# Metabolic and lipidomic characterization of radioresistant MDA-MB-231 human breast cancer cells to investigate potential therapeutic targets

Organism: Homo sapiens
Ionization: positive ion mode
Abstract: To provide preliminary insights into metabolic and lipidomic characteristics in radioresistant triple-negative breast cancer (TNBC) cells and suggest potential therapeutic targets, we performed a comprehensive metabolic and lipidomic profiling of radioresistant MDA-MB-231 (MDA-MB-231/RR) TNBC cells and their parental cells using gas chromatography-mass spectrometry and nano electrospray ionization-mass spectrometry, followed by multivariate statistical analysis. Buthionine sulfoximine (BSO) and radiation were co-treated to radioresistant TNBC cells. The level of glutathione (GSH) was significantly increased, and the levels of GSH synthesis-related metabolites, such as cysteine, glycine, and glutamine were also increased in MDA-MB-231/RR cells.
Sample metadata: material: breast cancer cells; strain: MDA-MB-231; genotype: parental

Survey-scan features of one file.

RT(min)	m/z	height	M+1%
1.17	746.2	1.6e4	-
1.17	607.2	1.6e4	-
1.17	594.1	2.9e4	-
1.17	768.5	2.7e4	-
1.17	593.8	2.2e4	-
1.17	504.6	2.0e4	-
1.17	616.1	2.0e4	-
1.17	688.2	1.9e4	-
1.17	835.1	1.7e4	-
1.17	793.5	1.7e4	-
1.17	592.8	3.0e4	-
1.17	796.3	2.4e4	-
1.17	1009.9	2.3e4	-
1.17	774.8	2.2e4	-
1.17	780.5	2.1e4	-
1.17	1070.2	1.7e4	-
1.17	575.8	1.7e4	-
1.17	823.6	1.6e4	-
1.17	578.1	2.9e4	-
1.17	508.6	2.5e4	-
1.17	799.0	2.4e4	-
1.17	612.1	2.3e4	-
1.17	832.5	2.2e4	-
1.17	777.1	1.9e4	-
1.17	600.7	1.7e4	-
1.17	1040.8	1.6e4	-
1.17	576.4	2.5e4	-
1.17	595.4	2.4e4	-
1.17	706.5	2.4e4	-
1.17	791.0	2.0e4	-
1.17	685.1	2.0e4	-
1.17	627.5	1.7e4	-
1.17	809.0	1.6e4	-
1.17	944.8	1.6e4	-
1.18	610.3	2.8e4	-
1.18	833.4	2.1e4	-
1.18	680.0	1.8e4	70
1.18	1042.6	1.8e4	-
1.18	1071.5	1.7e4	-
1.18	703.5	2.5e4	-
1.18	1014.5	2.2e4	80
1.18	1035.3	2.2e4	-
1.18	842.3	1.9e4	70
1.18	687.4	1.7e4	-
1.18	895.4	2.7e4	-
1.18	564.2	2.4e4	-
1.18	790.4	2.3e4	-
1.18	782.1	2.1e4	76
1.18	823.3	1.8e4	-
1.18	627.1	2.3e4	-
1.18	791.5	2.1e4	-
1.18	797.3	2.1e4	-
1.18	772.6	1.9e4	-
1.18	834.1	1.9e4	-
1.18	610.7	3.2e4	-
1.18	576.1	2.3e4	-
1.18	747.5	2.2e4	-
1.18	762.9	1.9e4	-
1.18	624.8	1.8e4	-
1.18	794.1	1.7e4	-
1.18	1058.6	1.7e4	-
1.18	945.1	1.6e4	-
1.19	704.5	2.5e4	-
1.19	718.8	2.1e4	-
1.19	898.4	1.8e4	-
1.19	565.0	1.8e4	-
1.19	897.7	1.7e4	-
1.19	1035.5	2.5e4	-
1.19	703.6	2.1e4	-
1.19	1028.0	1.7e4	-
1.19	754.6	1.7e4	-
1.19	795.9	1.7e4	-
1.19	762.4	3.2e4	-
1.19	721.5	2.3e4	-
1.19	593.6	1.8e4	-
1.19	814.4	2.3e4	-
1.19	770.4	1.9e4	-
1.20	608.7	2.4e4	-
1.20	775.2	2.1e4	-
1.20	985.8	2.1e4	-
1.20	1055.1	1.8e4	-
1.20	757.7	1.7e4	-
1.20	1090.7	1.7e4	-
1.20	833.0	2.1e4	-
1.20	1043.4	2.1e4	-
1.20	721.0	2.0e4	-
1.20	613.0	1.9e4	-
1.20	688.8	1.8e4	-
1.20	908.2	1.8e4	-
1.20	775.7	1.7e4	-
1.20	810.6	2.8e4	70
1.20	798.5	2.8e4	-
1.20	824.0	1.9e4	-
1.20	1060.8	1.8e4	-
1.20	606.6	1.7e4	-
1.20	537.1	1.7e4	-
1.20	611.2	3.0e4	-
1.20	593.4	2.5e4	-
1.20	706.5	2.3e4	-
1.20	1059.0	1.8e4	76
1.20	806.6	1.8e4	-
1.20	834.9	2.2e4	-
1.20	600.9	2.0e4	-
1.20	776.3	1.7e4	-
1.20	836.6	1.7e4	-
1.20	1043.0	1.7e4	-
1.21	704.5	2.7e4	58
1.21	797.6	2.4e4	-
1.21	577.8	2.4e4	-
1.21	684.1	2.4e4	-
1.21	671.9	2.1e4	-
1.21	584.8	1.9e4	-
1.21	671.1	1.7e4	-
1.21	718.5	3.2e4	-
1.21	759.9	3.2e4	-
1.21	626.9	2.3e4	-
1.21	1040.2	2.3e4	-
1.21	608.3	2.3e4	-
1.21	790.7	2.3e4	-
1.21	1169.3	2.2e4	-
1.21	897.3	2.1e4	-
1.21	626.4	1.9e4	-
1.21	744.5	1.9e4	-
1.21	522.8	1.7e4	-
1.21	598.2	1.6e4	-
1.21	1014.7	2.5e4	67
1.21	508.7	2.3e4	-
1.21	769.6	2.1e4	-
1.21	822.8	2.0e4	-
1.21	794.9	2.0e4	-
1.21	1039.6	1.8e4	-
1.21	748.8	1.8e4	-
1.21	1097.2	1.8e4	-
1.21	809.9	1.8e4	-
1.21	1031.1	1.7e4	-
1.21	829.2	2.0e4	-
1.21	607.1	1.8e4	-
1.21	823.2	1.7e4	-
1.21	592.9	2.5e4	-
1.21	835.5	2.3e4	-
1.21	1062.8	2.2e4	-
1.21	812.7	1.9e4	-
1.21	778.2	1.8e4	-
1.21	836.8	1.7e4	72
1.22	894.5	2.0e4	-
1.22	1041.7	1.8e4	-
1.22	1055.6	1.7e4	-
1.22	600.6	1.7e4	-
1.22	1033.0	1.7e4	-
1.22	623.4	1.6e4	-
1.22	599.8	1.6e4	-
1.22	895.9	3.1e4	-
1.22	746.9	2.4e4	73
1.22	703.4	2.3e4	-
1.22	792.8	2.0e4	-
1.22	1056.2	1.7e4	-
1.22	804.8	2.6e4	-
1.22	768.5	2.6e4	-
1.22	1007.1	1.9e4	-
1.22	676.1	1.6e4	-
1.22	815.6	2.3e4	-
1.22	686.0	1.9e4	-
1.22	522.7	1.7e4	-
1.22	767.4	1.7e4	-
1.22	809.4	3.3e4	-
1.22	733.2	2.4e4	-
1.22	756.6	2.1e4	-
1.22	921.2	1.7e4	-
1.23	579.3	2.4e4	-
1.23	959.9	1.9e4	-
1.23	824.3	1.9e4	-
1.23	897.0	1.9e4	-
1.23	813.3	1.8e4	-
1.23	811.8	1.8e4	-
1.23	616.8	1.7e4	-
1.23	1033.4	1.7e4	-
1.23	832.7	2.5e4	-
1.23	783.6	2.3e4	-
1.23	685.1	2.3e4	-
1.23	680.1	2.2e4	-
1.23	599.0	1.9e4	-
1.23	735.6	1.7e4	-
1.23	893.9	1.7e4	-
1.23	562.7	2.8e4	-
1.23	1040.5	1.6e4	-
1.23	1086.5	1.6e4	-
1.23	1014.1	2.5e4	-
1.23	677.1	2.4e4	-
1.23	797.2	2.2e4	-
1.23	639.3	1.9e4	-
1.23	806.3	1.8e4	-
1.23	789.7	2.8e4	-
1.23	799.8	2.7e4	-
1.23	798.6	2.5e4	-
1.23	577.3	2.0e4	-
1.23	687.1	2.0e4	-
1.23	1169.4	2.0e4	-
1.23	945.1	1.9e4	47
1.23	718.0	1.7e4	-
1.23	705.5	1.7e4	-
1.23	625.9	1.7e4	-
1.24	818.4	2.9e4	-
1.24	824.4	2.1e4	-
1.24	792.4	1.9e4	78
1.24	1072.0	1.8e4	-
1.24	707.5	1.8e4	-
1.24	1070.6	1.6e4	-
1.24	578.4	3.4e4	-
1.24	817.1	2.7e4	-
1.24	814.7	2.5e4	-
1.24	818.0	2.4e4	-
1.24	508.6	2.3e4	-
1.24	1056.4	2.0e4	-
1.24	575.7	2.0e4	-
1.24	1026.1	1.8e4	65
1.24	719.9	1.7e4	-
1.24	616.1	1.6e4	-
1.24	734.9	2.2e4	-
1.24	627.1	2.0e4	-
1.24	823.6	2.0e4	-
1.24	734.5	3.1e4	-
1.24	579.8	1.6e4	-
1.24	985.1	2.1e4	-
1.24	833.5	1.8e4	-
1.24	776.2	1.7e4	-
1.24	1071.8	1.7e4	-
1.24	677.0	1.6e4	-
1.25	747.5	2.2e4	-
1.25	774.6	2.2e4	66
1.25	641.3	2.1e4	-
1.25	825.3	1.9e4	-
1.25	624.1	1.7e4	-
1.25	565.2	1.8e4	-
1.25	1034.7	1.8e4	-
1.25	615.0	1.8e4	-
1.25	768.0	1.8e4	-
1.25	639.5	1.7e4	64
1.25	905.8	1.7e4	-
1.25	579.2	3.2e4	-
1.25	609.9	2.9e4	-
1.25	985.4	2.4e4	-
1.25	776.5	2.1e4	-
1.25	537.2	1.9e4	-
1.25	894.6	1.8e4	-
1.25	522.4	1.8e4	-
1.25	1042.5	1.7e4	-
1.25	1157.5	1.6e4	-
1.25	703.5	2.7e4	-
1.25	1035.1	2.1e4	-
1.25	504.6	1.8e4	-
1.25	848.7	1.7e4	-
1.26	593.9	2.5e4	-
1.26	685.7	2.0e4	-
1.26	825.2	2.0e4	-
1.26	1038.3	1.6e4	-
1.26	772.7	1.8e4	-
1.26	687.9	1.6e4	-
1.26	584.9	2.4e4	-
1.26	577.9	2.4e4	-
1.26	984.5	2.1e4	-
1.26	607.9	1.8e4	-
1.26	1009.5	3.3e4	-
1.26	800.0	3.2e4	-
1.26	809.5	2.2e4	-
1.26	1034.2	2.0e4	-
1.26	812.3	2.0e4	-
1.26	1044.8	2.0e4	-
1.26	719.5	1.9e4	-
1.26	825.7	1.7e4	-
1.26	748.7	1.6e4	-
1.26	904.3	1.6e4	-
1.26	830.0	1.6e4	-
1.26	817.0	3.0e4	-
1.26	608.8	2.7e4	-
1.26	532.4	2.4e4	-
1.26	832.4	2.2e4	-
1.26	986.4	2.1e4	-
1.26	592.3	1.9e4	-
1.26	626.5	1.8e4	-
1.26	480.8	1.7e4	-
1.26	790.5	1.7e4	-
1.26	598.0	1.7e4	-
1.27	1168.3	2.5e4	-
1.27	746.3	2.5e4	-
1.27	625.1	1.9e4	-
1.27	822.4	2.1e4	-
1.27	791.1	2.0e4	-
1.27	730.5	2.0e4	-
1.27	576.1	2.1e4	-
1.27	833.2	2.0e4	-
1.27	1035.3	2.0e4	-
1.27	815.7	1.8e4	-
1.27	671.0	1.7e4	58
1.27	782.6	2.9e4	-
1.27	576.9	2.6e4	-
1.27	1057.9	1.7e4	-
1.28	595.4	2.9e4	-
1.28	758.0	2.8e4	-
1.28	1040.7	2.3e4	67
1.28	1042.4	2.1e4	-
1.28	749.5	1.7e4	-
1.28	768.5	2.4e4	-
1.28	607.6	2.0e4	-
1.28	579.9	2.3e4	-
1.28	794.5	1.9e4	-
1.28	564.5	1.8e4	-
1.28	744.5	1.8e4	73
1.28	960.0	1.7e4	-
1.28	1037.5	2.0e4	-
1.28	763.5	1.6e4	-
1.29	896.2	2.4e4	-
1.29	814.9	2.2e4	-
1.29	928.4	1.9e4	-
1.29	687.3	1.9e4	-
1.29	704.5	2.5e4	-
1.29	579.2	2.4e4	-
1.29	562.7	2.7e4	51
1.29	828.9	2.3e4	-
1.29	809.2	2.1e4	-
1.29	606.5	2.0e4	-
1.29	721.6	1.8e4	-
1.29	1041.8	1.7e4	91
1.29	686.7	1.7e4	-
1.29	895.6	3.1e4	-
1.29	615.0	2.2e4	-
1.29	577.8	1.8e4	-
1.29	746.1	1.7e4	-
1.30	748.4	2.5e4	-
1.30	810.6	2.5e4	-
1.30	684.2	2.4e4	-
1.30	585.2	2.4e4	-
1.30	985.6	2.2e4	-
1.30	784.3	2.1e4	-
1.30	686.2	2.0e4	-
1.30	747.8	1.8e4	-
1.30	820.5	3.4e4	-
1.30	734.7	3.2e4	58
1.30	531.8	2.3e4	-
1.30	1014.5	3.4e4	-
1.30	720.0	2.5e4	-
1.30	627.3	1.9e4	-
1.30	806.1	1.7e4	-
1.30	768.5	2.4e4	-
1.30	832.3	1.9e4	-
1.30	707.5	1.8e4	-
1.30	641.4	1.7e4	-
1.30	1058.1	1.7e4	75
1.30	611.9	1.7e4	-
1.30	532.4	2.6e4	-
1.30	757.7	2.1e4	-
1.30	612.9	1.8e4	-
1.30	591.1	1.7e4	-
1.31	733.6	3.4e4	-
1.31	895.8	3.3e4	-
1.31	508.7	2.7e4	-
1.31	823.3	2.2e4	-
1.31	821.7	2.0e4	-
1.31	564.2	2.5e4	-
1.31	775.4	1.9e4	-
1.31	624.9	1.8e4	-
1.31	748.7	1.7e4	-
1.31	744.6	1.7e4	-
1.31	773.3	1.7e4	-
1.31	610.0	2.7e4	-
1.31	808.8	2.4e4	-
1.31	792.5	1.9e4	-
1.31	703.5	2.3e4	-
1.31	1014.8	1.7e4	-
1.31	944.4	1.7e4	-
1.31	562.8	3.0e4	-
1.31	834.9	2.9e4	-
1.31	1168.4	2.4e4	-
1.31	537.2	1.9e4	-
1.31	583.0	1.7e4	-
1.32	944.2	2.5e4	-
1.32	1015.4	2.0e4	-
1.32	680.1	2.0e4	-
1.32	811.0	1.7e4	-
1.32	686.0	1.6e4	-
1.32	593.0	2.4e4	-
1.32	504.7	1.7e4	-
1.32	943.6	1.7e4	-
1.32	685.0	2.1e4	-
1.32	1071.8	1.7e4	-
1.32	895.2	2.7e4	-
1.32	576.3	2.0e4	-
1.32	825.2	2.0e4	-
1.32	616.3	1.8e4	-
1.32	1168.9	1.7e4	-
1.32	614.1	1.7e4	-
1.33	818.1	3.1e4	-
1.33	609.0	2.8e4	-
1.33	774.6	2.2e4	-
1.33	585.2	2.2e4	-
1.33	575.9	1.8e4	-
1.33	987.4	1.7e4	-
1.33	1034.4	1.6e4	-
1.33	806.4	2.0e4	-
1.33	794.3	1.9e4	-
1.33	1028.0	1.7e4	-
